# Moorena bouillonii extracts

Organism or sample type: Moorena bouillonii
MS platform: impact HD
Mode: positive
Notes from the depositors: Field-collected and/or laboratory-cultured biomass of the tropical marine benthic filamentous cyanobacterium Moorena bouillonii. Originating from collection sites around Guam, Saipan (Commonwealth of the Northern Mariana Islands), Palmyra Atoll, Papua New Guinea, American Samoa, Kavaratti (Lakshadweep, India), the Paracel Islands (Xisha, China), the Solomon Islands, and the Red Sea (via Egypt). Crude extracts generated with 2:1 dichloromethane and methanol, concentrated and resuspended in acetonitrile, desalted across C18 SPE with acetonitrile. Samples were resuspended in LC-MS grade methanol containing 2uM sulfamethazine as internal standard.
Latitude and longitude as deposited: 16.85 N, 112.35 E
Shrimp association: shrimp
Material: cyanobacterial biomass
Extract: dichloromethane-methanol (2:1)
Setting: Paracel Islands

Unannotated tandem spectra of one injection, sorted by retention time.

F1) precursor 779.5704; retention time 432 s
779.5703:100 473.3314:45 101.0416:36 743.5943:34 360.2426:20 744.5974:17 474.3345:14 451.3471:6 102.0988:5 491.3409:4 361.2467:4 776.6249:4 745.5995:4 630.5066:3 475.3372:3 317.2091:3 335.2221:2 777.6670:2 102.0450:2 452.3500:2 666.4804:2 492.3417:1 777.5754:1 222.1323:1 631.5107:1 313.2383:1 449.3341:1 210.1326:1

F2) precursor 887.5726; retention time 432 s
591.2596:100 609.2699:52 592.2626:37 887.5721:24 610.2729:19 608.2627:16 531.2367:13 869.5613:10 549.2474:9 559.2324:9 593.2645:8 885.5569:7 870.5642:7 532.2407:5 548.2385:4 607.2543:4 611.2758:4 210.1313:4 550.2504:3 632.3892:3 560.2355:3 590.2529:2

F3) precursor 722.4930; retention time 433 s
677.4340:100 621.3709:90 565.3065:72 678.4370:54 622.3752:49 547.2964:24 415.1964:22 509.2438:21 566.3082:20 603.3581:20 491.2316:18 659.4210:13 471.2621:13 604.3618:12 548.3027:11 679.4403:11 623.3773:11 451.3465:8 492.2354:8 722.4900:7 510.2448:7 453.1786:7 660.4249:6 203.1243:6 359.1332:6 719.6507:6 416.2025:6 567.3170:5

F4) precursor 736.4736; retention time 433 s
565.3066:100 621.3698:100 677.4335:82 509.2429:69 699.4162:61 622.3743:45 566.3102:40 678.4377:38 510.2470:23 700.4210:22 639.3793:17 583.3168:15 453.1796:13 527.2528:13 679.4412:9 623.3790:8 695.4438:8 584.3204:8 567.3121:7 603.3599:6 415.1995:6 547.2939:5 451.3467:5 734.5690:5 733.5667:5 640.3859:5 454.1843:5 528.2549:4

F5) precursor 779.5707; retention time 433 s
779.5710:100 473.3307:48 743.5952:36 101.0420:25 360.2424:19 744.5966:15 474.3371:12 451.3487:10 776.6230:7 491.3426:6 361.2469:5 745.6074:4 317.2076:3 335.2233:3 777.6266:3 777.5634:3 775.6235:3 777.6898:2 102.0994:2 475.3372:2 170.1341:2 210.1301:2 630.5066:2 631.5144:2 458.1788:2 666.4854:2 531.3709:2 132.0759:2

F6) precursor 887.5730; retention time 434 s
591.2593:100 609.2696:51 592.2630:41 887.5717:24 610.2734:18 608.2619:16 531.2367:13 559.2322:10 549.2481:10 869.5601:9 593.2665:9 885.5579:7 870.5628:7 632.3879:7 532.2394:4 611.2764:4 560.2366:4 548.2396:4 607.2528:4 550.2507:3 590.2508:3 210.1306:3 633.3903:3

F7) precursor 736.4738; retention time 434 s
565.3063:100 621.3697:89 509.2425:70 677.4331:68 622.3742:41 566.3091:40 678.4364:34 510.2455:23 583.3171:21 639.3809:19 453.1785:18 527.2543:15 567.3119:9 679.4396:9 695.4457:9 584.3214:8 623.3755:8 640.3835:7 528.2554:6 454.1821:6 471.1928:5 699.4147:5 511.2502:4 451.3482:4 696.4499:3 734.5638:3 733.6714:3 397.1146:2

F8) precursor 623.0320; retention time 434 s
623.0322:100 540.0038:89 477.9854:33 558.0147:30 475.9884:19 393.9637:18 455.9811:16 621.4685:15 413.9710:12 415.9675:12 331.9452:10 620.4614:10 541.0046:9 351.9529:7 289.9312:7 457.9791:5 620.5836:5 373.9565:4 584.4872:4 291.9275:4 352.9368:4

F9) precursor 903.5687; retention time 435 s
625.2664:100 903.5663:86 627.2371:78 567.2141:43 626.2663:37 538.2543:31 565.2421:29 628.2366:29 626.2339:27 885.5558:25 607.2551:22 629.2378:21 537.2476:17 886.5607:14 568.2168:14 581.2765:14 624.2584:12 566.2489:12 210.1316:11 503.2422:11 618.3737:11 569.2153:11 539.2600:10 521.2529:8 901.6593:8 901.5849:7 608.2594:7 900.6257:6

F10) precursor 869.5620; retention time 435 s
869.5618:100 591.2596:57 592.2640:27 593.2714:13 618.3723:9 699.4152:5 210.1320:5 533.2506:4 594.2742:4 224.1495:4 451.3465:3 700.4211:3 534.2565:2 867.6362:2 867.5436:1

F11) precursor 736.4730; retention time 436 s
565.3069:100 621.3701:87 509.2435:66 677.4339:56 622.3749:38 566.3101:36 678.4367:31 510.2454:22 583.3177:20 639.3802:16 453.1790:16 527.2543:13 567.3134:9 695.4459:8 623.3768:8 679.4402:8 640.3846:7 584.3206:7 471.1894:5 528.2587:5 454.1824:5 696.4455:4 511.2498:4 397.1140:3 734.5656:3 451.3459:2

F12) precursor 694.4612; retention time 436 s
565.3065:100 621.3699:83 509.2432:82 677.4330:55 566.3102:40 622.3749:36 678.4376:26 510.2460:22 583.3179:21 453.1794:20 527.2520:18 311.2834:17 639.3800:14 691.6248:10 640.3826:9 623.3771:8 567.3094:8 692.6315:7 454.1823:6 471.1893:6 584.3248:5 691.4437:5 679.4387:5 528.2567:5 691.5139:5 397.1153:4 511.2498:3 312.2893:3

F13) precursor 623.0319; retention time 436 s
623.0311:100 540.0042:84 477.9858:33 558.0152:26 475.9899:19 455.9830:18 393.9648:17 621.4678:16 415.9671:15 541.0080:11 331.9451:9 413.9701:8 620.4612:8 620.5775:7 351.9500:6 584.4846:6 289.9310:5 457.9788:4 269.9227:4 290.9187:4 333.9406:4 619.5885:4 352.9366:4 495.2602:3

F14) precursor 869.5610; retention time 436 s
869.5599:100 591.2596:56 592.2648:23 593.2742:16 594.2784:5 699.4149:4 533.2505:3 700.4174:3 867.6553:3 618.3727:2 531.2402:2 210.1313:2 224.1482:2 451.3480:2 473.3304:2 867.5687:1 360.2475:1 636.5043:1

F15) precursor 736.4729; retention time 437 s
565.3069:100 621.3707:87 509.2424:65 677.4330:63 622.3738:40 566.3099:39 678.4373:31 510.2455:22 639.3800:19 583.3154:18 453.1779:18 527.2534:18 695.4456:9 567.3131:9 640.3843:9 623.3766:8 584.3208:7 679.4421:7 454.1834:5 528.2573:5 696.4478:5 471.1896:4 733.5677:3 397.1134:3 734.5630:3 511.2525:3 472.1922:2 451.3496:2

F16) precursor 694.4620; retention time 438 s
565.3069:100 509.2429:86 621.3713:80 677.4347:65 566.3113:40 622.3747:37 678.4396:30 510.2459:26 311.2836:25 453.1790:21 639.3798:19 691.6226:19 583.3186:18 527.2529:16 623.3771:13 584.3215:9 640.3839:9 567.3109:8 471.1902:7 692.6226:6 679.4423:6 528.2548:6 454.1844:6 511.2481:6 691.5150:5 691.4520:4 312.2886:4 495.2610:3

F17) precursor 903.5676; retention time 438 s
625.2661:100 903.5661:94 627.2378:82 567.2152:49 626.2653:42 565.2438:32 538.2548:32 628.2394:29 885.5557:26 629.2343:23 607.2518:20 537.2484:19 886.5582:18 568.2177:15 624.2612:12 581.2737:12 539.2592:11 503.2412:11 569.2126:10 566.2456:9 210.1310:9 608.2588:8 618.3735:7 521.2516:7 606.2454:6 630.2422:6 224.1487:6 901.5850:6

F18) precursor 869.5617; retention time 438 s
869.5616:100 591.2596:54 592.2629:22 593.2709:14 699.4133:4 594.2758:4 451.3449:3 210.1327:3 473.3344:3 700.4171:2 224.1485:2 533.2501:2 867.6429:2 867.5532:2 534.2585:1 636.4966:1 866.6445:1

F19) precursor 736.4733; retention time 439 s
565.3066:100 509.2428:77 621.3693:76 677.4330:52 566.3090:32 622.3731:31 678.4365:24 510.2456:22 583.3178:21 453.1774:18 639.3807:16 527.2537:16 567.3131:7 471.1894:7 640.3826:7 695.4423:7 623.3765:7 454.1825:6 584.3203:6 511.2491:6 528.2571:6 734.5726:5 679.4397:5 451.3482:5 733.4556:4 734.6876:4 733.5750:3 696.4504:3

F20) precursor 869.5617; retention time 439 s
869.5618:100 591.2598:51 592.2637:25 593.2707:14 594.2773:4 533.2556:4 451.3506:2 699.4120:2 210.1298:1 867.6443:1 473.3302:1 452.3497:1 534.2590:1

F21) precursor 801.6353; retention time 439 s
801.6348:100 474.3387:69 473.3311:57 459.3145:42 491.3419:35 506.3296:29 360.2428:29 402.2928:26 475.3402:20 489.3270:19 503.3437:16 222.1295:14 799.6255:13 507.3318:12 318.1967:12 492.3464:11 460.3195:11 322.1900:9 209.0959:9 451.3491:9 375.2902:9 206.1340:7 783.6208:7 504.3466:7 248.1831:7 335.2215:7 432.2906:6 347.2587:6

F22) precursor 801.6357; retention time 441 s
801.6339:100 474.3373:69 473.3308:60 459.3155:43 491.3416:33 360.2429:32 506.3298:28 402.2911:26 475.3418:25 489.3257:23 503.3424:19 222.1308:17 460.3181:14 318.1929:13 799.6213:11 492.3459:11 322.1878:10 209.0969:10 361.2474:10 507.3341:10 403.2936:9 375.2911:8 521.3503:8 432.2905:7 783.6254:7 234.1681:7 390.2516:7 391.2872:7

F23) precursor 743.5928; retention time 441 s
743.5928:100 360.2430:11 473.3321:8 630.5070:7 741.5767:4 631.5074:3 361.2464:2 474.3371:2 317.2089:1 222.1303:1 420.2060:1 632.5130:1 702.3963:1 740.7350:1 431.3459:1 741.7269:1

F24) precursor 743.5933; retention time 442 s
743.5929:100 360.2426:9 630.5062:7 473.3322:6 631.5121:3 361.2461:2 474.3343:2 741.5793:2 317.2096:1 222.1293:1 632.5110:1

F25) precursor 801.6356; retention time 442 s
801.6349:100 474.3383:94 473.3308:66 459.3151:53 506.3296:41 491.3425:39 360.2433:34 402.2919:27 503.3408:23 475.3414:22 222.1299:21 489.3263:18 318.1942:15 460.3187:14 209.0965:12 322.1884:12 335.2205:10 521.3541:10 507.3316:10 492.3449:10 783.6245:10 375.2912:9 361.2471:9 799.6226:9 391.2848:9 403.2958:8 432.2896:8 430.3480:8

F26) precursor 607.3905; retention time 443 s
495.2628:100 439.1971:55 496.2664:36 551.3276:29 383.1339:25 604.5779:24 440.2014:19 605.5826:12 552.3297:11 607.3925:9 327.0698:8 313.2643:5 497.2693:5 605.4763:4 384.1355:4 322.3003:4 105.0416:3 441.2058:3 553.3352:3 251.2222:3 591.4965:3 605.4290:2 183.1189:2 279.2208:2 353.2589:2

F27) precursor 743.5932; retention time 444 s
743.5931:100 360.2431:12 630.5071:9 473.3321:8 631.5111:4 361.2467:2 474.3337:2 317.2108:2 222.1303:1 741.5789:1 632.5108:1 335.2203:1 461.3577:1

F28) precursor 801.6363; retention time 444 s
801.6364:100 474.3384:87 473.3315:67 459.3161:57 491.3417:41 506.3301:40 360.2434:38 402.2924:31 475.3422:25 503.3417:25 222.1299:19 489.3264:18 318.1936:17 460.3181:15 209.0973:12 322.1898:12 375.2912:12 492.3459:11 507.3310:11 521.3539:10 335.2211:10 783.6269:9 403.2942:9 430.3480:9 234.1674:9 361.2470:8 248.1825:8 478.3344:8

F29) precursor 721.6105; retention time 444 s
451.3485:100 452.3515:30 295.2265:26 313.2387:25 267.2297:20 170.1330:17 182.1343:17 433.3369:16 320.2478:15 200.1460:14 132.0763:13 282.1943:12 338.2592:10 86.0648:7 300.2061:7 296.2298:5 469.3600:5 453.3534:5 314.2422:4 321.2516:4 405.3411:4 434.3421:4 339.2625:4 423.3549:3 718.6541:3 283.1975:3 719.6552:3 268.2331:2

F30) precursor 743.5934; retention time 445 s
743.5932:100 360.2431:13 630.5070:9 473.3316:8 631.5107:4 361.2463:3 474.3350:2 317.2106:2 222.1297:1 632.5140:1 335.2208:1

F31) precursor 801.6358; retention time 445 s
474.3380:100 801.6356:99 473.3314:72 459.3153:64 491.3413:43 360.2432:42 506.3299:41 402.2920:35 475.3415:28 503.3426:27 222.1303:22 489.3261:20 318.1941:19 460.3188:18 322.1890:16 492.3452:14 209.0978:14 783.6252:13 507.3350:13 375.2914:12 521.3533:12 430.3471:11 432.2911:11 361.2477:10 335.2206:10 403.2973:10 478.3332:9 391.2860:9

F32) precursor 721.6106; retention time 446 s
451.3481:100 452.3517:34 295.2264:28 313.2381:28 267.2297:18 182.1343:17 320.2484:17 433.3366:17 170.1332:17 132.0767:14 282.1937:12 200.1466:11 338.2593:10 86.0655:7 300.2061:6 296.2295:6 469.3603:5 314.2414:5 453.3562:5 434.3412:5 423.3509:4 268.2329:3 405.3419:3 321.2527:3 339.2635:3 718.6483:3 283.1974:2 254.1967:2

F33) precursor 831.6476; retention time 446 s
831.6468:100 473.3322:8 360.2430:7 474.3351:2 317.2101:2 718.5655:2 361.2457:2 829.6445:1 388.2734:1 451.3484:1 828.6159:1 828.6519:1 719.5670:1 320.1734:1 501.3662:1 222.1304:1

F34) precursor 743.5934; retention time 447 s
743.5931:100 360.2431:13 630.5074:10 473.3312:9 631.5105:4 361.2463:3 474.3351:2 317.2103:2 222.1301:1 632.5136:1 335.2217:1

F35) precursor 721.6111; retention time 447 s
451.3484:100 452.3512:31 295.2264:29 313.2382:28 182.1339:21 170.1329:18 433.3376:16 267.2299:16 320.2487:16 282.1938:14 132.0769:13 200.1466:13 338.2600:11 86.0649:9 469.3592:6 300.2054:6 453.3540:6 296.2300:5 314.2419:5 405.3414:5 434.3401:4 423.3527:4 268.2327:4 321.2520:4 339.2629:3 283.1978:3 183.1372:3 171.1363:2

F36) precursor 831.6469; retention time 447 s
831.6470:100 473.3313:9 360.2438:8 474.3354:3 317.2099:3 718.5629:2 361.2461:2 501.3630:2 829.6315:1 388.2753:1 451.3485:1 828.6124:1 335.2220:1 222.1305:1 719.5650:1 320.1698:1 502.3671:1 318.2144:1 452.3474:1 475.3317:1

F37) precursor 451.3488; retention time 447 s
182.1340:100 200.1462:62 267.2297:45 132.0769:25 86.0651:22 313.2369:21 295.2277:17 320.2476:16 451.3459:14 183.1377:13 338.2593:12 268.2344:9 314.2413:6 296.2290:6 433.3361:5 321.2495:5 201.1510:4 133.0783:4 366.3286:4 384.2572:3 339.2635:3 405.3429:3 449.2071:2

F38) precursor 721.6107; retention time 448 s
451.3482:100 452.3513:31 295.2266:30 313.2385:26 267.2298:21 182.1344:20 320.2483:18 433.3374:16 170.1328:15 132.0768:14 200.1460:13 338.2600:13 282.1947:11 86.0649:10 296.2295:6 300.2052:6 314.2411:6 434.3426:5 453.3545:5 469.3588:4 423.3532:4 321.2509:4 405.3416:4 268.2329:4 283.1977:3 183.1380:2 339.2651:2

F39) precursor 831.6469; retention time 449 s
831.6466:100 473.3314:9 360.2438:8 474.3354:2 317.2108:2 718.5598:2 451.3496:2 828.6088:1 388.2754:1 361.2486:1 829.6614:1 501.3633:1 828.6512:1 719.5685:1 502.3697:1 320.1729:1 222.1325:1 475.3354:1 479.3853:1

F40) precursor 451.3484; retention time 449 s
182.1341:100 200.1460:54 267.2299:45 295.2261:21 313.2384:20 86.0650:20 132.0774:19 320.2478:15 451.3525:15 183.1383:14 338.2598:11 201.1487:8 268.2334:7 433.3365:6 321.2507:5 296.2329:4 366.3270:4 384.2624:3 434.3393:3 339.2611:2 367.3312:2 405.3392:2

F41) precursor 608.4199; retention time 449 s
608.4205:100 606.5630:12 605.5804:10 605.4786:3 606.4820:2 105.0409:2 545.4513:1 605.4201:1 324.3196:1 604.5804:1 135.0951:1 149.1087:1 546.4610:1 606.4099:1 551.3268:1 591.4982:1 114.1002:1 381.3882:1 323.3036:1 283.2543:1 121.0741:1 210.1342:1

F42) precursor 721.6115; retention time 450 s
451.3485:100 452.3519:32 295.2269:31 313.2382:28 267.2304:22 182.1343:22 320.2485:18 433.3375:15 170.1331:15 132.0768:14 200.1464:13 338.2603:12 282.1941:10 86.0652:10 314.2423:6 296.2305:6 453.3540:6 434.3403:5 300.2055:5 423.3537:5 469.3593:4 268.2333:4 405.3415:4 321.2519:4 339.2627:3 647.4232:2 254.1970:2 171.1364:2

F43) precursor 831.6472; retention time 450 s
831.6467:100 473.3323:9 360.2434:7 317.2086:2 474.3337:2 718.5604:2 361.2463:1 719.5640:1 501.3597:1 388.2751:1 829.6349:1 828.6113:1 451.3484:1 335.2216:1 502.3715:1 475.3413:1

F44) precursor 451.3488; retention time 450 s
182.1342:100 200.1463:56 267.2293:47 295.2267:26 313.2376:26 132.0767:19 320.2491:16 86.0648:15 183.1372:11 451.3457:10 268.2329:10 201.1490:9 338.2582:9 433.3369:6 314.2409:5 321.2523:5 384.2596:4 405.3427:4 296.2292:4 134.0707:3 170.1316:2 366.3289:2 339.2619:2 398.2712:2

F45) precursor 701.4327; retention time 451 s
701.4315:100 699.5654:21 698.6805:6 699.4150:4 699.6830:4 586.4776:3 360.2409:3 698.5303:2 473.3307:1 698.6081:1 643.4883:1 317.2068:1 312.2877:1 311.2817:1 698.4361:1 361.2487:1 649.4307:1 587.4810:1 670.5020:1 429.3289:1 222.1287:1 583.4662:1 613.5913:1 669.4082:1

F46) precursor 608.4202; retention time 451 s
608.4200:100 606.5630:16 605.5815:13 605.4698:2 604.5710:2 606.4799:2 105.0413:2 545.4538:2 605.4074:2 606.4247:1 135.0936:1 109.0722:1 114.1006:1 537.3467:1 324.3160:1 283.2518:1 121.0373:1 255.2162:1 546.4481:1 111.0542:1 324.3586:1

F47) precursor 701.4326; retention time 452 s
701.4320:100 699.5663:17 360.2417:4 698.6822:3 699.4149:3 699.6840:2 586.4780:2 473.3336:2 361.2477:1 587.4827:1 222.1300:1 698.5383:1 317.2119:1 698.6070:1 643.4975:1 649.4323:1

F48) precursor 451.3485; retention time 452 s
182.1342:100 200.1457:59 267.2295:38 132.0769:25 86.0646:23 313.2374:20 295.2260:17 320.2476:16 183.1379:12 338.2587:9 451.3448:8 384.2621:8 201.1525:6 268.2314:6 314.2408:6 433.3393:5 321.2486:4 296.2292:4 378.3084:3 339.2647:3 449.3385:3 134.0695:3 449.1964:3 386.2545:3 366.3273:3 190.1413:2 398.2766:2 123.0148:2

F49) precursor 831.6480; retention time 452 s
831.6462:100 473.3307:9 360.2428:7 451.3477:4 829.6181:3 828.6135:2 388.2750:2 361.2462:2 474.3345:2 501.3656:2 479.3851:2 718.5636:2 317.2108:2 222.1287:1 452.3480:1 502.3729:1 827.6498:1 719.5704:1 480.3853:1 295.2273:1 262.1313:1 335.2185:1

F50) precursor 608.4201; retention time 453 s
608.4200:100 606.5591:39 605.5812:25 605.4767:9 606.4832:6 545.4503:5 135.0920:5 604.5784:4 593.4103:4 481.2805:3 210.1289:3 114.0990:2 537.3455:2 324.3146:2 121.0734:2 105.0406:2 546.4617:2 149.1100:2 237.0967:2 323.3040:2 283.2504:2 109.0734:1 224.1456:1 312.1677:1 375.2379:1 325.3205:1 589.6170:1 107.0566:1

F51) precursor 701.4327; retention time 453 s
701.4326:100 699.5662:13 360.2429:3 698.6802:3 586.4790:2 699.6860:1 473.3339:1 699.4169:1 587.4847:1 649.4304:1 669.4066:1 317.2099:1 361.2465:1 698.5408:1
